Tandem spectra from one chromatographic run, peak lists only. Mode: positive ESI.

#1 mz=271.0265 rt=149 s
ms2 <- data.frame(m_z = c(78.037, 92.050, 108.046, 135.000, 156.012, 157.014, 230.890),
  i = c(3, 12, 6, 2, 100, 7, 3))

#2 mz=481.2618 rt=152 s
ms2 <- data.frame(m_z = c(194.079, 255.113, 287.064, 289.154, 294.961, 300.145, 310.934, 320.927, 321.133, 324.954, 352.863, 359.363, 374.992, 384.825, 387.971, 388.956, 479.044, 481.264),
  i = c(9, 12, 14, 11, 9, 7, 8, 11, 9, 10, 13, 12, 8, 7, 12, 10, 9, 100))

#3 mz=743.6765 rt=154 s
ms2 <- data.frame(m_z = c(129.049, 259.098, 432.126, 576.210, 578.267, 596.223, 598.938, 599.949, 644.024, 680.358, 681.342, 688.249, 713.041, 718.578, 737.674, 738.324, 740.276, 743.665),
  i = c(16, 15, 11, 13, 12, 11, 14, 16, 15, 15, 11, 11, 12, 15, 21, 38, 14, 100))

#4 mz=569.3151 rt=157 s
ms2 <- data.frame(m_z = c(211.146, 224.136, 306.969, 344.903, 355.951, 378.864, 408.855, 424.920, 457.785, 465.789, 483.251, 498.846, 509.953, 522.894, 523.967, 525.284, 546.914, 569.318),
  i = c(6, 7, 7, 6, 5, 5, 7, 5, 4, 7, 5, 6, 6, 6, 6, 5, 5, 100))

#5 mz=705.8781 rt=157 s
ms2 <- data.frame(m_z = c(169.136, 173.131, 209.095, 297.169, 297.201, 384.720, 456.259, 531.800, 534.985, 547.006, 566.307, 626.238, 644.014, 645.017, 647.350, 657.518, 695.404, 703.915),
  i = c(8, 12, 8, 5, 9, 7, 5, 5, 5, 5, 5, 6, 100, 12, 5, 5, 7, 8))

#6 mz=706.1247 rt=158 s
ms2 <- data.frame(m_z = c(201.119, 360.886, 364.796, 366.144, 370.693, 418.899, 568.663, 569.333, 588.009, 594.644, 595.317, 643.903, 644.013, 645.016, 685.877, 696.388, 703.898, 704.397),
  i = c(6, 5, 5, 5, 6, 5, 6, 6, 6, 6, 11, 5, 100, 17, 6, 5, 14, 11))

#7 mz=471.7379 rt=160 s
ms2 <- data.frame(m_z = c(86.097, 87.102, 110.072, 132.105, 133.110, 170.061, 212.045, 224.121, 245.184, 296.149, 306.116, 324.146, 325.137, 336.151, 341.140, 384.178, 392.207, 462.739),
  i = c(73, 21, 53, 100, 20, 28, 21, 17, 40, 58, 31, 85, 18, 16, 32, 14, 15, 19))

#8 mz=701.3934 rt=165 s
ms2 <- data.frame(m_z = c(80.951, 204.080, 287.131, 353.251, 380.873, 491.913, 528.882, 530.843, 560.879, 579.952, 610.685, 640.307, 641.931, 643.938, 644.010, 645.014, 646.037, 701.390),
  i = c(2, 4, 4, 4, 4, 2, 5, 3, 3, 3, 2, 5, 3, 5, 100, 5, 4, 19))

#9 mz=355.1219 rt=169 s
ms2 <- data.frame(m_z = c(125.037, 138.072, 149.070, 197.017, 220.027, 224.118, 232.916, 250.936, 259.054, 266.089, 280.104, 282.129, 296.132, 298.148, 321.040, 337.058, 352.967, 355.123),
  i = c(8, 7, 12, 6, 8, 11, 8, 7, 15, 11, 6, 27, 16, 9, 7, 10, 7, 100))

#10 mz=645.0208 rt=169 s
ms2 <- data.frame(m_z = c(253.106, 279.193, 296.167, 329.046, 331.231, 368.075, 391.962, 394.042, 427.997, 450.196, 454.918, 478.954, 561.813, 580.067, 582.184, 591.727, 622.042, 645.013),
  i = c(40, 27, 30, 27, 22, 39, 25, 36, 23, 24, 28, 23, 25, 26, 25, 28, 25, 100))

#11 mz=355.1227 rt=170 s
ms2 <- data.frame(m_z = c(134.048, 149.072, 150.049, 150.074, 162.078, 186.018, 211.114, 218.089, 227.103, 252.112, 265.103, 268.144, 281.115, 282.124, 297.151, 298.150, 329.104, 355.123),
  i = c(7, 16, 7, 5, 8, 8, 10, 12, 5, 17, 5, 14, 16, 36, 57, 8, 7, 100))

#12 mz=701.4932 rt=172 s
ms2 <- data.frame(m_z = c(82.947, 335.899, 356.130, 364.949, 452.888, 474.948, 498.054, 520.064, 575.760, 577.753, 583.150, 600.556, 637.898, 644.007, 645.018, 653.254, 686.270, 701.491),
  i = c(5, 5, 6, 5, 6, 5, 5, 5, 5, 5, 5, 6, 5, 100, 21, 5, 5, 48))

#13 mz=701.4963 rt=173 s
ms2 <- data.frame(m_z = c(135.005, 219.090, 279.076, 347.004, 415.841, 433.943, 496.222, 496.824, 538.026, 580.075, 584.828, 602.010, 612.878, 644.006, 645.005, 645.932, 646.004, 701.505),
  i = c(9, 8, 6, 6, 6, 6, 6, 6, 8, 8, 7, 8, 8, 100, 9, 8, 10, 17))

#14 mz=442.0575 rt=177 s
ms2 <- data.frame(m_z = c(180.049, 181.091, 182.065, 183.060, 184.062, 234.081, 248.884, 257.179, 267.128, 269.143, 284.123, 297.151, 298.150, 340.900, 342.058, 362.099, 363.100, 364.091),
  i = c(7, 7, 100, 13, 6, 5, 4, 6, 5, 4, 6, 6, 9, 6, 5, 33, 8, 12))

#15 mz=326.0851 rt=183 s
ms2 <- data.frame(m_z = c(166.867, 183.059, 208.053, 209.054, 234.965, 243.097, 250.098, 257.040, 258.047, 259.003, 259.083, 279.045, 280.104, 280.945, 287.133, 291.114, 292.134, 303.067),
  i = c(36, 47, 35, 38, 38, 40, 41, 30, 40, 39, 36, 31, 38, 45, 28, 100, 38, 49))

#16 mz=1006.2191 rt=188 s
ms2 <- data.frame(m_z = c(203.141, 216.921, 229.082, 243.069, 295.020, 355.240, 580.938, 628.932, 644.010, 645.025, 787.212, 850.931, 867.410, 875.941, 905.120, 925.381, 926.762, 947.966),
  i = c(9, 7, 9, 9, 9, 10, 10, 8, 100, 18, 15, 7, 7, 8, 7, 7, 9, 10))

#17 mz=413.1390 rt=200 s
ms2 <- data.frame(m_z = c(142.939, 143.940, 158.107, 160.086, 160.949, 199.147, 213.167, 254.207, 258.118, 269.068, 271.203, 352.137, 352.967, 371.028, 372.032, 411.101, 411.217, 413.134),
  i = c(100, 3, 5, 4, 10, 5, 4, 5, 4, 6, 3, 3, 5, 3, 6, 4, 3, 17))

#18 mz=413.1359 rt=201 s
ms2 <- data.frame(m_z = c(76.033, 80.949, 106.024, 132.995, 142.940, 143.918, 144.933, 178.964, 253.162, 271.205, 345.013, 351.156, 353.160, 357.001, 370.166, 394.118, 406.821, 413.132),
  i = c(8, 13, 6, 9, 100, 5, 5, 9, 7, 4, 6, 7, 7, 5, 5, 6, 4, 17))

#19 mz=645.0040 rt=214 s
ms2 <- data.frame(m_z = c(84.044, 128.979, 236.098, 300.050, 300.144, 301.217, 352.032, 434.990, 494.971, 504.805, 520.766, 527.336, 531.980, 574.797, 584.213, 584.651, 584.937, 589.944),
  i = c(83, 75, 89, 72, 100, 57, 60, 55, 51, 55, 57, 62, 58, 51, 64, 81, 60, 55))

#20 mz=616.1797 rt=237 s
ms2 <- data.frame(m_z = c(126.025, 138.924, 194.076, 204.976, 227.926, 229.926, 290.004, 343.134, 351.959, 369.971, 460.129, 477.982, 514.982, 540.015, 554.903, 557.159, 588.056, 616.178),
  i = c(11, 12, 17, 12, 11, 23, 12, 12, 14, 12, 13, 20, 11, 19, 12, 28, 18, 100))

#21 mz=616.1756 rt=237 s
ms2 <- data.frame(m_z = c(80.950, 82.945, 93.071, 168.002, 245.927, 271.940, 274.928, 328.120, 331.946, 333.216, 335.224, 393.968, 410.900, 540.003, 544.151, 557.168, 599.267, 616.175),
  i = c(9, 14, 9, 9, 10, 11, 13, 10, 9, 12, 9, 15, 10, 9, 11, 12, 15, 100))

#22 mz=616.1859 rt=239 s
ms2 <- data.frame(m_z = c(207.986, 252.988, 271.934, 289.953, 311.933, 393.308, 424.175, 497.982, 498.138, 498.174, 535.960, 540.005, 557.162, 557.954, 558.003, 558.159, 570.039, 616.180),
  i = c(17, 22, 19, 38, 16, 23, 17, 17, 20, 28, 19, 32, 22, 19, 17, 42, 16, 100))

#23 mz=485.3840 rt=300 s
ms2 <- data.frame(m_z = c(111.121, 129.088, 149.134, 151.111, 189.098, 189.170, 249.218, 252.204, 299.261, 306.228, 340.250, 347.255, 365.328, 423.346, 449.372, 450.367, 482.352, 483.364),
  i = c(32, 39, 100, 32, 37, 34, 34, 45, 100, 35, 47, 40, 39, 45, 41, 45, 66, 36))

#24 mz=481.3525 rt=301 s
ms2 <- data.frame(m_z = c(199.086, 267.133, 320.233, 323.219, 337.230, 339.254, 353.290, 355.309, 403.346, 431.345, 445.354, 446.374, 447.360, 460.336, 478.730, 479.331, 479.380, 481.351),
  i = c(7, 6, 10, 8, 7, 19, 7, 7, 8, 7, 7, 14, 7, 10, 8, 23, 19, 100))

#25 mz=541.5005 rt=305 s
ms2 <- data.frame(m_z = c(240.047, 257.249, 267.151, 269.218, 273.178, 284.301, 285.988, 293.258, 345.774, 349.310, 355.171, 356.266, 380.321, 413.755, 421.336, 453.408, 495.275, 541.499),
  i = c(7, 9, 8, 10, 7, 14, 7, 8, 9, 8, 8, 10, 9, 10, 10, 9, 8, 100))

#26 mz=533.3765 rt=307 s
ms2 <- data.frame(m_z = c(139.114, 165.115, 171.116, 239.064, 247.253, 294.243, 296.107, 332.265, 339.250, 395.282, 403.274, 497.322, 499.384, 517.372, 519.393, 530.431, 531.323, 531.371),
  i = c(35, 23, 27, 25, 28, 23, 26, 23, 39, 27, 25, 33, 29, 37, 43, 23, 30, 100))

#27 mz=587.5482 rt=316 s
ms2 <- data.frame(m_z = c(113.058, 153.094, 169.124, 240.144, 364.268, 366.185, 424.049, 427.309, 441.318, 450.187, 494.270, 521.083, 521.276, 526.266, 553.417, 584.425, 585.414, 587.549),
  i = c(3, 3, 3, 4, 3, 3, 3, 3, 3, 3, 3, 3, 3, 3, 4, 4, 8, 100))

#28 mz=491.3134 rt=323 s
ms2 <- data.frame(m_z = c(141.129, 148.934, 149.098, 163.152, 189.163, 239.163, 268.141, 279.249, 319.273, 351.188, 381.286, 431.334, 441.335, 456.322, 457.367, 489.297, 489.350, 491.316),
  i = c(23, 25, 24, 39, 28, 42, 39, 25, 24, 26, 30, 29, 31, 24, 28, 28, 100, 49))

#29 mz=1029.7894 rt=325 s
ms2 <- data.frame(m_z = c(491.375, 492.374, 511.339, 536.341, 559.404, 561.287, 561.414, 562.413, 563.421, 564.422, 565.373, 583.400, 584.398, 595.320, 595.352, 655.313, 994.512, 1025.707),
  i = c(27, 11, 4, 2, 8, 2, 100, 49, 15, 4, 3, 15, 4, 3, 4, 3, 3, 3))

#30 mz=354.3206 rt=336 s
ms2 <- data.frame(m_z = c(75.028, 95.021, 103.058, 113.079, 115.965, 117.071, 131.091, 193.146, 230.146, 293.261, 295.278, 296.280, 313.117, 313.294, 331.304, 332.312, 349.311, 354.324),
  i = c(11, 11, 13, 11, 10, 11, 12, 11, 10, 11, 23, 13, 11, 82, 100, 25, 16, 32))

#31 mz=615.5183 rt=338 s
ms2 <- data.frame(m_z = c(199.029, 241.207, 281.254, 295.219, 299.257, 314.965, 319.225, 335.220, 337.235, 338.250, 339.248, 340.246, 435.342, 449.374, 533.316, 572.543, 613.401, 613.448),
  i = c(12, 12, 16, 47, 27, 13, 20, 17, 100, 13, 30, 15, 12, 26, 14, 14, 14, 67))

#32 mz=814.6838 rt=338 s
ms2 <- data.frame(m_z = c(125.001, 141.017, 184.073, 185.079, 777.355, 814.688),
  i = c(3, 2, 100, 4, 2, 16))

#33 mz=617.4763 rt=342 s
ms2 <- data.frame(m_z = c(331.957, 335.220, 336.221, 337.231, 338.236, 339.246, 393.972, 413.982, 415.963, 540.001, 558.014, 580.361, 614.438, 615.460, 617.474),
  i = c(2, 4, 2, 9, 3, 6, 3, 4, 4, 6, 4, 2, 2, 88, 100))

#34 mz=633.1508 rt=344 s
ms2 <- data.frame(m_z = c(223.066, 224.060, 225.058, 300.080, 332.106, 337.157, 356.071, 357.068, 371.098, 372.093, 373.102, 375.096, 447.119, 611.352, 615.463, 617.372, 631.475, 633.151),
  i = c(2, 3, 3, 2, 2, 3, 4, 9, 8, 2, 9, 2, 3, 2, 2, 2, 5, 100))

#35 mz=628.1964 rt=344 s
ms2 <- data.frame(m_z = c(223.062, 225.041, 267.005, 281.050, 297.086, 298.091, 299.063, 301.054, 355.070, 356.073, 358.067, 371.101, 372.105, 373.096, 429.094, 430.092, 445.118, 447.112),
  i = c(48, 13, 15, 16, 23, 14, 35, 11, 97, 31, 14, 100, 18, 24, 21, 15, 18, 20))

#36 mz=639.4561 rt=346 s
ms2 <- data.frame(m_z = c(178.207, 235.121, 325.207, 337.120, 338.108, 353.280, 357.199, 359.218, 360.213, 361.233, 605.282, 621.435, 636.475, 636.525, 637.163, 637.244, 637.440, 639.457),
  i = c(2, 2, 2, 2, 2, 2, 2, 20, 5, 11, 2, 2, 4, 2, 2, 2, 13, 100))

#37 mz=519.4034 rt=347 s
ms2 <- data.frame(m_z = c(81.071, 83.090, 99.083, 132.093, 179.087, 195.086, 237.146, 239.162, 240.164, 241.168, 298.340, 303.230, 377.264, 379.272, 485.401, 503.407, 517.387, 519.403),
  i = c(4, 4, 4, 5, 4, 3, 5, 81, 9, 5, 4, 30, 13, 5, 4, 7, 13, 100))

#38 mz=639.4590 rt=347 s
ms2 <- data.frame(m_z = c(140.069, 256.094, 275.115, 283.264, 323.314, 341.207, 357.256, 359.220, 360.219, 361.228, 463.057, 563.380, 575.477, 601.445, 637.393, 637.439, 637.501, 639.461),
  i = c(4, 4, 4, 6, 5, 4, 4, 20, 6, 10, 4, 4, 4, 5, 5, 24, 14, 100))

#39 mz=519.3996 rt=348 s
ms2 <- data.frame(m_z = c(90.982, 95.090, 187.208, 190.902, 239.162, 240.163, 251.205, 257.173, 303.232, 349.319, 374.229, 437.097, 459.419, 467.381, 468.392, 469.399, 517.384, 519.404),
  i = c(4, 5, 4, 3, 69, 10, 6, 4, 20, 4, 4, 4, 4, 4, 4, 4, 13, 100))

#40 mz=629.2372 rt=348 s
ms2 <- data.frame(m_z = c(137.009, 201.168, 227.059, 255.229, 297.088, 331.104, 332.109, 340.174, 343.105, 355.065, 371.104, 392.212, 397.162, 433.319, 583.245, 593.417, 627.452, 629.231),
  i = c(11, 12, 9, 10, 11, 100, 39, 11, 35, 17, 13, 13, 11, 10, 10, 14, 27, 44))

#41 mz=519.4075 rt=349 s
ms2 <- data.frame(m_z = c(219.215, 223.168, 239.163, 240.164, 251.202, 299.202, 303.227, 311.141, 319.264, 355.284, 469.399, 503.416, 504.420, 505.424, 516.371, 517.320, 517.391, 519.404),
  i = c(5, 5, 100, 9, 8, 5, 28, 4, 6, 5, 5, 20, 5, 5, 5, 9, 15, 73))

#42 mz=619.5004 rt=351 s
ms2 <- data.frame(m_z = c(337.235, 338.237, 339.251, 340.256, 393.974, 475.998, 477.985, 540.005, 558.014, 616.467, 617.353, 617.408, 617.477),
  i = c(14, 3, 10, 3, 2, 4, 3, 12, 5, 7, 2, 6, 100))

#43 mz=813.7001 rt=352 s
ms2 <- data.frame(m_z = c(124.999, 184.074, 185.077, 336.947, 386.991, 437.184, 458.030, 558.625, 577.223, 577.372, 617.511, 619.494, 627.595, 631.612, 644.430, 661.428, 707.123, 745.386),
  i = c(4, 100, 5, 2, 3, 2, 3, 3, 3, 3, 3, 2, 3, 2, 2, 3, 2, 2))

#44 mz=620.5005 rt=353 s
ms2 <- data.frame(m_z = c(269.945, 289.941, 337.238, 338.239, 339.250, 340.252, 393.969, 413.973, 455.991, 475.992, 540.010, 541.001, 558.015, 602.024, 617.474, 618.401, 618.478, 620.492),
  i = c(3, 4, 9, 2, 18, 4, 3, 3, 4, 4, 8, 3, 6, 3, 100, 3, 56, 31))

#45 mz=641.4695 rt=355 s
ms2 <- data.frame(m_z = c(247.098, 308.008, 313.128, 325.204, 327.233, 341.203, 359.219, 361.237, 361.291, 362.082, 362.257, 413.209, 443.324, 607.273, 609.434, 618.395, 639.455, 641.470),
  i = c(13, 8, 7, 7, 6, 7, 18, 62, 7, 9, 7, 7, 7, 8, 7, 8, 34, 100))

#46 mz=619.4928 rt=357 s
ms2 <- data.frame(m_z = c(225.933, 246.919, 274.930, 319.220, 329.955, 337.241, 338.233, 339.250, 340.255, 393.966, 455.976, 475.991, 477.993, 540.009, 558.009, 616.464, 617.477, 619.492),
  i = c(1, 1, 1, 1, 1, 3, 1, 20, 3, 1, 1, 1, 1, 3, 1, 2, 31, 100))

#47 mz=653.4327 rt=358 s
ms2 <- data.frame(m_z = c(283.076, 299.258, 343.144, 343.222, 353.170, 371.173, 373.193, 376.177, 389.182, 391.195, 392.201, 393.197, 394.199, 527.494, 616.478, 621.424, 629.422, 653.438),
  i = c(9, 10, 12, 8, 8, 15, 22, 9, 18, 100, 29, 35, 17, 16, 7, 9, 11, 25))

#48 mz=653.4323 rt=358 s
ms2 <- data.frame(m_z = c(80.949, 167.035, 172.987, 285.108, 355.178, 371.173, 372.175, 373.184, 389.184, 390.184, 391.198, 392.203, 393.203, 394.195, 523.369, 616.456, 651.419, 653.426),
  i = c(7, 8, 8, 9, 11, 20, 19, 20, 26, 13, 100, 12, 29, 15, 9, 12, 12, 25))

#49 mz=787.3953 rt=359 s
ms2 <- data.frame(m_z = c(184.074, 185.077, 339.244, 617.474, 618.480, 619.492, 620.495, 620.560, 621.490, 641.471, 741.320, 782.567, 783.374, 783.577, 784.192, 784.572, 785.478, 785.571),
  i = c(100, 15, 7, 27, 5, 93, 48, 3, 11, 7, 3, 2, 3, 26, 2, 13, 3, 7))

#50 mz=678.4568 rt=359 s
ms2 <- data.frame(m_z = c(167.144, 357.241, 359.224, 361.231, 362.233, 395.169, 505.348, 541.327, 545.649, 575.483, 617.406, 639.435, 639.468, 641.477, 642.470, 643.485, 653.452, 675.537),
  i = c(5, 5, 9, 30, 5, 5, 8, 5, 5, 6, 7, 11, 13, 100, 28, 5, 7, 7))

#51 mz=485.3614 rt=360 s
ms2 <- data.frame(m_z = c(80.951, 95.086, 141.162, 146.153, 173.079, 186.999, 197.975, 300.803, 317.139, 370.359, 390.980, 399.790, 430.409, 434.402, 467.427, 470.414, 483.496, 485.365),
  i = c(14, 7, 6, 6, 8, 10, 7, 6, 5, 8, 7, 9, 6, 6, 8, 7, 5, 100))

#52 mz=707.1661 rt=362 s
ms2 <- data.frame(m_z = c(269.003, 297.082, 301.058, 343.014, 356.073, 359.024, 361.019, 371.090, 373.098, 431.080, 445.116, 448.136, 641.470, 647.447, 658.482, 705.279, 705.455, 707.170),
  i = c(3, 3, 4, 3, 6, 3, 3, 3, 6, 4, 4, 5, 3, 3, 3, 3, 3, 100))

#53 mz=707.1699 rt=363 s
ms2 <- data.frame(m_z = c(91.060, 223.065, 225.042, 267.998, 276.247, 295.096, 301.056, 355.075, 357.063, 359.025, 371.104, 372.105, 373.100, 393.058, 431.092, 433.088, 447.118, 707.172),
  i = c(2, 5, 1, 2, 2, 2, 2, 2, 2, 2, 5, 3, 5, 2, 4, 2, 6, 100))

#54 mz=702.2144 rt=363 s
ms2 <- data.frame(m_z = c(223.062, 224.063, 266.996, 267.994, 281.051, 297.079, 299.060, 341.010, 355.067, 359.025, 360.023, 371.101, 372.100, 373.104, 429.093, 430.085, 445.118, 663.447),
  i = c(43, 14, 29, 12, 21, 18, 15, 20, 100, 19, 13, 53, 15, 28, 21, 14, 42, 15))

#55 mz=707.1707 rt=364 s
ms2 <- data.frame(m_z = c(223.063, 230.877, 297.090, 301.060, 356.077, 357.074, 358.091, 361.029, 371.100, 373.104, 398.747, 431.072, 447.116, 447.705, 551.338, 690.396, 704.602, 707.172),
  i = c(6, 3, 5, 4, 5, 5, 4, 4, 6, 7, 4, 5, 8, 3, 3, 3, 9, 100))

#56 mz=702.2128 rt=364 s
ms2 <- data.frame(m_z = c(223.064, 281.050, 283.047, 285.007, 297.079, 355.070, 356.069, 357.076, 361.022, 371.097, 372.100, 373.096, 429.093, 430.095, 431.085, 445.118, 446.118, 663.456),
  i = c(66, 35, 26, 28, 35, 56, 47, 29, 22, 99, 44, 24, 37, 31, 21, 36, 30, 100))

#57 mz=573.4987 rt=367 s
ms2 <- data.frame(m_z = c(181.128, 187.995, 243.181, 265.214, 311.255, 320.866, 321.237, 373.237, 449.368, 495.491, 518.967, 524.448, 527.391, 527.808, 559.468, 571.434, 571.486, 573.496),
  i = c(11, 10, 9, 10, 10, 13, 11, 14, 13, 9, 10, 10, 10, 10, 33, 26, 14, 100))

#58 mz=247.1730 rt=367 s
ms2 <- data.frame(m_z = c(80.955, 124.049, 124.086, 125.093, 125.942, 126.096, 135.972, 189.113, 190.973, 230.141, 247.171),
  i = c(10, 5, 100, 4, 5, 7, 5, 19, 9, 8, 7))

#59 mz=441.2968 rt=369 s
ms2 <- data.frame(m_z = c(111.118, 139.052, 181.078, 189.008, 203.051, 207.029, 207.172, 215.173, 224.026, 291.010, 315.158, 317.913, 374.194, 379.245, 407.110, 422.099, 439.199, 441.296),
  i = c(8, 10, 8, 8, 9, 7, 10, 8, 7, 7, 23, 11, 9, 11, 11, 9, 9, 100))

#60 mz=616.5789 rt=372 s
ms2 <- data.frame(m_z = c(250.900, 253.942, 265.945, 334.995, 339.248, 340.253, 393.966, 457.993, 475.994, 477.982, 540.001, 558.009, 559.502, 560.516, 601.490, 613.359, 613.425, 616.581),
  i = c(30, 29, 32, 29, 100, 50, 55, 33, 32, 42, 88, 55, 64, 29, 30, 45, 50, 98))

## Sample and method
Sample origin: Homo sapiens
Acquired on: maXis
Study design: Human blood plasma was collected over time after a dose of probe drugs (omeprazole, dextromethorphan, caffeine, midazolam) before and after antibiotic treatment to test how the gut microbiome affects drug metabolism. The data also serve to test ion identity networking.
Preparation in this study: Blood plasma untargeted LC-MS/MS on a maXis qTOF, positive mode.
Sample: treatment: probe drugs (omeprazole, dextromethorphan, caffeine, midazolam); material: blood plasma; time: 120 min after dosing; clinical group: after antibiotics; method: LC-MS/MS positive mode maXis
Study: INN - Drug Metabolism Blood
Tags: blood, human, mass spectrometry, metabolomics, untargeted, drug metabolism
